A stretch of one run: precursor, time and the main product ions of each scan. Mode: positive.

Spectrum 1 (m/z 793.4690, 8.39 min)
694.4996/14,693.5051/28,692.4921/32,691.4929/16,675.4933/14,674.4958/73,673.4834/100,365.1283/15,337.1008/18,331.1734/20
283.1110/11,239.0869/18,155.1124/13,142.0599/12

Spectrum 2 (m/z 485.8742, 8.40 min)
483.8812/35,483.3785/67,478.3462/28,477.8412/40,477.3413/100,476.3672/19,475.3654/49,474.8641/78,351.7089/16,351.2025/22
232.1335/18,177.1116/18,141.1139/18,133.0878/23

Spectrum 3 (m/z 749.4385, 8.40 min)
747.4845/16,746.4976/11,649.4799/18,648.4715/20,630.4595/40,629.4593/100,449.3228/12,411.3374/11,299.2348/15,298.7379/16
243.1182/15,195.0573/14,175.1333/11,142.9381/15

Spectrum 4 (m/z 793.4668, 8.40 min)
790.6740/9,790.6011/8,789.5948/8,775.6042/10,693.4968/15,692.5028/34,691.4965/11,675.5013/16,674.4861/43,673.4843/100
672.5479/8,309.2755/12,283.1114/14,207.1048/8

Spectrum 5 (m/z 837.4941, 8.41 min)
835.5853/15,737.5212/35,736.5175/75,735.5154/42,718.5107/40,717.5157/100,495.3703/17,384.8954/16,287.1532/15,241.2052/16
233.1767/15,130.0748/14,125.0962/16,105.0744/15

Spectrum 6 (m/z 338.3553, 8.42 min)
321.3148/100,303.3030/88,282.2935/23,268.2651/60,240.2306/29,237.2555/23,212.2039/46,195.1701/29,181.1597/29,170.1573/22
149.1324/24,125.1323/33,123.1176/28,111.1166/26

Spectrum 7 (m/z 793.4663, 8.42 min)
791.4851/36,791.0625/29,708.6328/29,693.5112/65,692.5031/40,691.5052/47,674.4902/95,673.4865/100,503.2204/30,416.2501/29
249.2187/28,207.1019/31,161.0946/33,107.0832/28

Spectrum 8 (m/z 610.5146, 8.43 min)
594.4645/70,310.6920/67,275.1523/67,267.1638/58,255.2402/60,241.1743/60,239.1591/100,230.1506/67,216.1807/58,213.1309/58
174.9860/58,168.1193/58,161.1324/60,131.0699/58

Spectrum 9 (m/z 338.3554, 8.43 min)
321.3149/100,303.3050/60,282.2886/24,268.2759/27,251.2369/27,205.1994/23,183.2126/18,170.1524/24,163.1451/37,156.1393/25
142.1215/24,137.1364/23,135.1159/19,134.9519/19

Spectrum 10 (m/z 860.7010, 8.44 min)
858.5176/33,857.6442/29,857.5717/47,845.6658/36,844.6426/78,843.6389/100,779.5316/39,587.3010/31,520.3637/34,519.3670/35
514.3691/31,365.1456/35,341.3340/36,221.1449/29

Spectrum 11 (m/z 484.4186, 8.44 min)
441.2476/7,212.1354/22,211.1340/100,194.1250/10,193.1215/39,165.1255/9,147.1185/9,141.1102/7,133.0997/6,129.0529/9
123.1146/7,105.0682/8,101.0618/6,99.0451/6

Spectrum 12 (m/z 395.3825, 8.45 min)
393.2956/61,299.2757/39,275.2717/54,261.2584/38,255.2110/57,201.1660/50,173.1307/45,159.1172/100,158.1051/37,147.1174/55
145.1011/87,133.1012/63,105.0726/50,91.0540/55

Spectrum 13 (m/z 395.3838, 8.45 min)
393.2972/65,255.2097/45,241.1940/39,173.1323/30,159.1174/80,147.1160/66,145.1012/100,143.0845/31,133.1011/91,131.0857/50
119.0852/27,111.1169/26,109.0993/26,105.0701/64

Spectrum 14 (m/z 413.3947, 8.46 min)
411.3618/45,396.3701/30,395.3681/100,301.1434/13,255.2158/17,189.0114/14,177.1297/19,173.1323/14,161.1317/15,159.1186/20
133.1026/18,128.0622/14,119.0873/12,105.0682/13

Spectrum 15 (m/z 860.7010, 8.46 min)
858.6904/43,844.6345/56,843.6345/100,644.4371/44,592.3685/34,474.3569/33,433.2789/39,353.1970/33,341.3743/33,237.1432/36
198.1198/33,173.1288/41,143.0979/34,109.1008/37

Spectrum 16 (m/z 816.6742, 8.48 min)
814.6262/33,801.6276/23,800.6088/23,799.6085/100,754.3012/24,525.3391/28,477.3636/32,365.1434/34,341.3416/31,339.1664/24
265.1755/22,221.1360/22,177.1201/26,133.0892/23

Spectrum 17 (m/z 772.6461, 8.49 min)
770.3250/28,756.5895/35,755.5878/100,582.9245/24,553.3740/27,393.2130/26,365.1355/49,349.2698/23,341.3434/31,311.2179/33
265.1691/50,177.1154/38,176.1451/24,133.0849/50

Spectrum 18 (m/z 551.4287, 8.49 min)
549.4308/49,548.9280/89,548.4257/100,543.3956/22,542.8891/38,542.3915/71,540.9144/33,540.4135/74,539.9128/60,295.2294/24
243.1762/28,231.1950/33,173.1528/54,115.1116/35

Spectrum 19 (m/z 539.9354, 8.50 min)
327.7655/17,298.7417/47,272.1954/33,270.7049/20,270.2217/17,269.7113/17,243.1767/20,233.1738/21,232.1940/17,231.1962/34
214.1530/21,173.1515/100,117.0889/25,115.1125/22

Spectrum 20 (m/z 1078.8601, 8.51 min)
1063.8097/33,1062.8010/42,996.1512/33,922.5861/33,784.5664/33,581.4372/33,290.2644/34,290.2373/33,250.2209/36,208.1389/34
174.1520/39,173.1511/100,117.0898/31,115.1101/67

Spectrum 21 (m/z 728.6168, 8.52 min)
713.5710/16,712.5690/32,711.5595/100,579.4684/10,459.2773/19,453.2432/12,409.2981/10,365.1349/9,337.1049/35,265.1703/9
255.0210/9,249.1069/14,221.1428/12,198.9798/10

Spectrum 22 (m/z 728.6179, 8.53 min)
726.5070/16,713.5729/20,712.5675/44,711.5568/100,692.4608/18,691.4745/30,453.2438/52,385.3751/16,337.1101/22,309.1952/17
227.1289/47,177.1136/22,135.1174/16,133.0872/33

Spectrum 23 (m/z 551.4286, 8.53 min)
549.4255/36,548.9271/100,548.4250/62,543.3920/13,542.8906/41,542.3903/42,540.9154/36,540.4128/58,539.9128/57,327.7617/15
243.1757/14,214.1575/26,173.1539/54,117.0905/18

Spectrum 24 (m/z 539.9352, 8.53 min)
538.4312/23,463.3573/22,347.2887/24,301.2184/26,298.7404/44,270.2181/23,269.7191/51,251.1800/21,233.1729/29,231.1947/47
214.1537/23,173.1539/100,117.0898/28,115.1115/41

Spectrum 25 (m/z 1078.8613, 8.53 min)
1062.8112/39,600.4850/28,597.3611/29,405.3179/46,394.2112/29,290.1867/39,249.2000/28,231.1928/70,215.1268/29,173.1515/100
154.1211/29,119.0817/27,117.0961/30,115.1126/30

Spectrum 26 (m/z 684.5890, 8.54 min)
669.5310/15,668.5387/54,667.5366/100,416.2570/11,415.2648/14,398.2480/12,385.3703/11,366.1399/15,341.3407/15,327.2028/19
239.1481/12,221.1390/20,177.1173/20,133.0915/20

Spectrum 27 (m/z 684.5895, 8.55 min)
669.5389/13,668.5353/36,667.5365/100,415.2496/21,385.3645/14,367.1382/9,365.1352/7,341.3423/19,309.2776/8,265.1672/7
253.2915/8,221.1413/9,177.1123/11,133.0841/11

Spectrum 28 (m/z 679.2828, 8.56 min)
677.4740/6,367.1390/6,366.1365/26,365.1365/100,339.2545/4,339.1098/5,338.1039/13,337.1922/5,337.1053/45,335.1862/5
321.2553/4,310.2051/4,173.0766/4,95.0479/4

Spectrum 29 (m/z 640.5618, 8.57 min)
625.5167/13,624.5149/41,623.5089/100,606.4875/5,385.3656/12,385.2137/5,371.2312/10,353.2209/5,341.3400/15,265.1630/6
253.2905/4,221.1390/5,177.1100/12,133.0852/14

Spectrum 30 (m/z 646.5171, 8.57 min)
643.4662/31,629.9683/26,454.3206/28,441.3576/23,361.2840/22,360.9439/22,337.1030/100,309.2733/38,307.1341/24,301.2155/24
299.2347/26,296.3013/22,269.2479/22,95.0866/25

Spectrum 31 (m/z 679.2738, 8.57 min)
677.6138/13,677.4542/17,659.5709/7,367.1482/8,366.1388/33,365.1357/100,359.2612/6,338.1055/16,337.1026/50,328.2671/7
327.7666/6,203.1637/6,155.0332/6,95.0808/6

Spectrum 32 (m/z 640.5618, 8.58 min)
625.5064/10,624.5093/30,623.5078/100,423.3544/9,385.3695/9,372.2290/10,371.2349/18,341.3418/9,337.0987/12,309.2728/13
265.1649/9,177.1102/17,133.0877/17,117.0888/17

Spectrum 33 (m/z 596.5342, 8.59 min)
581.4901/11,580.5352/7,580.4866/58,579.4837/100,563.4425/8,491.4341/9,405.3643/7,341.3385/19,327.2058/13,265.1619/8
221.1388/14,177.1114/15,133.0841/13,111.1180/8

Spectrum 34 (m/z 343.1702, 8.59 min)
341.3635/4,340.3885/8,340.3535/4,255.1608/5,164.0799/21,163.0753/100,161.0164/4,115.0782/6,109.1027/5,106.0385/6
105.0338/27

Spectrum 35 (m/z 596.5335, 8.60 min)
594.4343/5,581.4930/8,580.4838/34,579.4830/100,385.3647/7,341.3379/13,329.2076/4,328.2025/4,327.2021/14,265.1611/5
221.1383/6,177.1111/10,141.1198/5,133.0867/14

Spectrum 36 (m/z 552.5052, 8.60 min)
538.4557/8,537.4609/14,536.4588/31,535.5532/8,535.4572/100,532.4697/8,429.2928/8,355.0978/7,343.3499/8,341.3398/11
283.1748/30,221.1365/10,177.1127/19,133.0848/9

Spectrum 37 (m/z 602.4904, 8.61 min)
600.9525/58,599.4638/67,495.3524/58,459.2795/67,455.2491/53,411.3651/60,396.3377/53,365.1341/100,355.2552/49,209.1527/49
169.0873/49,154.0939/53,130.0748/58,121.1031/56

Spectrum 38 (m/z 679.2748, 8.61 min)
677.4520/4,676.5306/6,366.1367/19,365.1353/100,339.1072/4,338.1075/9,337.1045/55,283.2628/11,247.1670/4,246.1179/4
227.1995/6,203.1721/4,139.0733/4,117.0918/4

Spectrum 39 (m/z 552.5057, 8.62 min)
550.6223/3,537.4609/4,536.4598/38,535.4554/100,447.4019/5,385.3677/6,342.3422/5,341.3367/7,284.1772/6,283.1764/25
221.1401/5,177.1115/4,133.0865/13,117.0905/6

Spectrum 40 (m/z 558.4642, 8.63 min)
556.4648/66,555.9631/72,545.4559/75,539.4407/66,505.3943/75,489.3831/78,297.2225/75,191.1082/94,175.1384/66,160.8321/62
147.1136/100,143.0853/81,118.0964/69,111.0823/62

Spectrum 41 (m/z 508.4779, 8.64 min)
493.4341/6,492.4331/29,491.4301/100,466.8648/2,447.4080/2,385.3700/3,341.3442/6,240.1523/3,239.1486/22,221.1386/4
177.1126/6,169.1948/3,133.0854/14,125.1316/2

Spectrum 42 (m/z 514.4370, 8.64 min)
512.4210/79,511.3834/51,397.1769/65,384.2360/51,291.1049/51,265.1591/58,241.1616/49,241.0289/49,209.1165/77,195.1449/56
177.1279/54,177.0922/100,149.1024/51,111.0781/56

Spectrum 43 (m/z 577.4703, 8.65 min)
572.4076/26,571.9050/21,571.4082/24,569.9311/31,569.4357/44,568.9328/100,453.8329/29,365.1311/35,338.1137/31,337.1004/23
231.1908/22,227.1997/27,174.1569/17,141.0898/26

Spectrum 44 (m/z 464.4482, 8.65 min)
449.4104/7,448.4066/29,447.4038/100,341.3777/4,341.3372/8,197.2267/5,196.1270/6,195.1221/37,177.1156/4,153.0983/4
151.1463/4,133.0861/15,117.0914/4,111.1189/5

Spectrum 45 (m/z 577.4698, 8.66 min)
571.9065/29,571.4121/39,570.4355/16,569.9362/36,569.4326/100,568.9341/83,540.3740/17,337.1137/19,289.2403/22,272.1919/16
233.1726/17,173.1531/28,117.0911/30,115.1111/22

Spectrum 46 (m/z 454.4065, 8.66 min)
452.4767/6,438.3825/8,437.3834/27,436.3785/100,415.3578/9,410.3565/6,196.1331/6,179.1042/9,171.1150/8,141.1135/7
135.0782/9,111.0432/15,109.0635/6,95.0866/6

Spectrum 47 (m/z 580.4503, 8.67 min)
578.4504/71,577.9481/79,577.4471/100,571.9126/30,571.4116/35,569.9427/47,569.4379/85,568.9315/56,298.7423/18,270.7244/14
269.7175/19,231.1954/17,173.1527/34,115.1116/16

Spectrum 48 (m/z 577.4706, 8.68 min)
571.9111/14,571.4093/24,570.4351/13,569.9351/26,569.4340/53,568.9337/100,298.7387/13,272.1982/8,269.7194/14,231.1957/17
174.1580/7,173.1532/40,117.0910/8,115.1109/16

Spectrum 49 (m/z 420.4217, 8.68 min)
405.3772/10,404.3840/20,403.3780/100,365.1414/7,359.3593/7,337.1063/10,297.2947/7,171.1373/10,155.1818/12,151.0966/92
139.1483/8,133.0871/10,127.1459/10,108.0730/7

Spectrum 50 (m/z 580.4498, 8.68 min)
578.4521/57,577.9485/100,577.4471/91,572.4178/15,571.9121/18,571.4138/36,569.9359/24,569.4365/46,568.9329/41,243.1752/13
233.1710/16,231.1964/18,173.1527/30,115.1111/20

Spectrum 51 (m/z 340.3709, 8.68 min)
338.1079/100,287.1733/15,282.7030/12,163.0742/92,105.0345/53

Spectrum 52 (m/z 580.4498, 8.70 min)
578.4501/51,577.9489/100,577.4462/75,571.9106/18,571.4113/25,569.9377/21,569.4329/52,568.9316/29,301.2178/9,233.1750/13
231.1957/14,173.1534/39,117.0908/14,115.1110/17

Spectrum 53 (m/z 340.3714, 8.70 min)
338.3359/9,338.1082/82,314.2064/9,307.2775/9,206.9245/9,163.1172/9,163.0755/100,121.1014/10,105.0336/31

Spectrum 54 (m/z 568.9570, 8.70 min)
356.7807/22,328.2557/24,327.7607/24,299.2446/22,298.7396/27,289.2395/23,272.6991/26,269.7213/45,233.1751/50,231.1943/86
175.1319/34,173.1542/100,117.0916/46,115.1130/46

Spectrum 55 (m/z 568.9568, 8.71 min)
405.3188/19,327.7607/22,298.7405/17,272.6978/14,270.2218/21,269.7215/25,243.1777/23,241.1970/16,233.1750/32,231.1954/40
214.1553/22,175.1340/18,173.1527/100,115.1121/43

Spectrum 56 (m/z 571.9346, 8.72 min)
569.9371/44,569.4350/100,568.9362/28,301.2178/24,298.7316/26,289.2344/24,269.7193/42,243.1758/46,241.1982/32,233.1766/29
231.1952/41,214.1566/25,173.1541/96,115.1120/46

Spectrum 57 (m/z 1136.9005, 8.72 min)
1121.8590/50,483.3588/79,477.2670/68,365.1462/100,232.1547/79,117.0896/82

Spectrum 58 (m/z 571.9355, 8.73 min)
569.9376/31,569.4342/45,568.9304/53,299.2385/23,289.2350/27,272.1964/27,269.7209/29,243.1756/24,233.1743/24,231.1929/36
214.1544/29,173.1542/100,117.0902/20,115.1127/46

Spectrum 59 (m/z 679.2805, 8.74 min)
677.6115/5,677.5648/5,677.4666/6,676.6125/16,395.3687/11,367.1446/6,366.1402/28,365.1349/100,364.2035/5,338.1094/20
337.1044/58,322.8966/5,283.2613/17,227.1665/6

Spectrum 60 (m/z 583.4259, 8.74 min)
581.9257/12,581.4288/37,580.9269/94,580.4268/100,579.9247/89,572.4152/21,571.9107/23,571.4081/17,301.2184/9,272.1975/10
243.1745/16,214.1555/8,173.1537/14,173.1173/8

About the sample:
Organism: Homo sapiens
MS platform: maXis
Material: skin swab
Project: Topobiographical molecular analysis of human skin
